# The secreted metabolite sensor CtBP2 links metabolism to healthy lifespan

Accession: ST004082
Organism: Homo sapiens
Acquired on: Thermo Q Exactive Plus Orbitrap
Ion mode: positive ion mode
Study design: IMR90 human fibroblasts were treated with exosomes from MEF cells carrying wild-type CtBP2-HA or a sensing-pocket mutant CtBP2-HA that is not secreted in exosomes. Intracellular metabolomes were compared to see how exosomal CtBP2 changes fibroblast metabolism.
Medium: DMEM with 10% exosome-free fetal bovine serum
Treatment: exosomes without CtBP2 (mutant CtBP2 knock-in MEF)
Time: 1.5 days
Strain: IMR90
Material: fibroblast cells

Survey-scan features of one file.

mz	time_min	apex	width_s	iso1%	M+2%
101.060	6.82	1.3e4	20	-	-
129.066	6.83	8.9e4	2	-	-
158.117	6.83	3.6e4	3	9	-
594.933	6.83	2.5e4	3	-	-
130.159	6.83	2.2e4	3	-	-
309.165	6.84	1.3e5	3	12	-
544.234	6.84	1.1e5	3	20	-
382.181	6.84	4.6e4	3	16	-
145.049	6.84	1.9e4	4	-	-
141.091	6.84	1.4e4	9	-	-
280.201	6.84	6.5e4	3	30	-
150.969	6.85	1.2e5	13	-	-
659.984	6.85	1.1e5	13	-	-
136.953	6.85	1.3e4	4	-	-
750.086	6.86	4.7e4	3	19	-
259.201	6.86	4.2e4	3	13	-
150.055	6.86	2.5e4	3	-	-
194.066	6.86	2.4e4	3	16	-
83.060	6.86	2.1e4	3	-	-
186.112	6.86	1.5e4	3	-	-
237.103	6.86	1.3e4	3	-	-
282.100	6.87	4.0e4	3	12	-
69.113	6.87	3.6e4	5	-	-
118.086	6.88	1.1e5	17	-	-
164.092	6.88	1.5e4	3	-	-
218.138	6.89	1.4e4	15	-	-
157.086	6.89	1.3e4	9	-	-
113.060	6.89	1.3e4	39	-	-
172.169	6.90	5.8e4	2	-	-
162.076	6.90	2.1e4	2	-	-
90.055	6.91	5.3e4	2	-	-
296.116	6.91	1.6e4	3	-	-
347.857	6.91	1.3e4	4	-	-
249.155	6.92	9.6e4	4	13	-
708.223	6.92	4.7e4	5	-	-
128.718	6.92	3.5e4	3	-	-
708.796	6.92	2.7e4	5	-	-
549.399	6.92	2.2e4	4	74	-
114.066	6.92	2.1e4	3	-	-
154.058	6.92	1.6e4	4	-	-
83.085	6.92	1.3e4	33	-	-
703.789	6.92	1.2e4	4	-	-
823.594	6.93	1.4e5	4	80	-
706.225	6.93	1.2e5	4	-	-
706.081	6.93	1.2e5	5	-	-
706.368	6.93	9.6e4	4	-	-
706.512	6.93	7.0e4	3	-	-
617.948	6.93	7.0e4	4	-	-
617.822	6.93	7.0e4	4	44	-
618.073	6.93	6.8e4	5	-	-
394.215	6.93	5.6e4	3	13	-
618.198	6.93	5.5e4	4	-	-
525.285	6.93	5.3e4	2	-	-
708.653	6.93	5.1e4	4	-	-
705.795	6.93	3.9e4	4	71	-
823.260	6.93	3.8e4	5	-	-
620.197	6.93	3.7e4	4	-	-
135.569	6.93	3.2e4	3	-	-
300.198	6.93	3.1e4	4	38	-
617.697	6.93	3.1e4	3	-	-
826.928	6.93	2.7e4	4	-	-
264.143	6.93	2.2e4	3	-	-
701.784	6.93	2.1e4	4	-	-
552.394	6.93	1.9e4	4	-	-
72.055	6.93	1.9e4	3	-	-
552.618	6.93	1.8e4	4	-	-
549.510	6.93	1.8e4	5	-	-
621.946	6.93	1.8e4	3	-	-
618.448	6.93	1.5e4	5	-	-
679.922	6.93	1.5e4	4	-	-
701.502	6.93	1.3e4	3	-	-
709.790	6.94	1.3e5	4	13	-
184.169	6.94	1.0e5	3	15	-
710.363	6.94	9.9e4	3	-	-
827.754	6.94	9.1e4	4	75	-
621.193	6.94	8.5e4	4	68	-
621.444	6.94	8.4e4	4	-	-
826.093	6.94	8.0e4	3	92	-
705.938	6.94	7.5e4	5	-	-
708.367	6.94	7.1e4	3	-	-
621.569	6.94	7.0e4	4	-	-
826.594	6.94	6.3e4	4	-	-
619.947	6.94	5.2e4	4	-	-
621.067	6.94	4.9e4	3	17	36
710.506	6.94	4.4e4	4	-	-
623.192	6.94	3.8e4	4	-	-
620.073	6.94	3.7e4	4	-	-
621.819	6.94	2.9e4	4	-	-
706.654	6.94	2.8e4	5	-	-
128.717	6.94	2.4e4	3	-	-
549.287	6.94	1.9e4	3	76	-
149.002	6.94	1.9e4	4	-	-
708.939	6.94	1.6e4	4	-	-
552.506	6.94	1.6e4	3	-	-
551.175	6.94	1.5e4	3	69	-
619.315	6.94	1.4e4	3	-	-
619.067	6.94	1.2e4	3	-	-
621.318	6.95	1.3e5	4	-	-
710.219	6.95	1.3e5	4	-	-
823.427	6.95	1.1e5	5	121	-
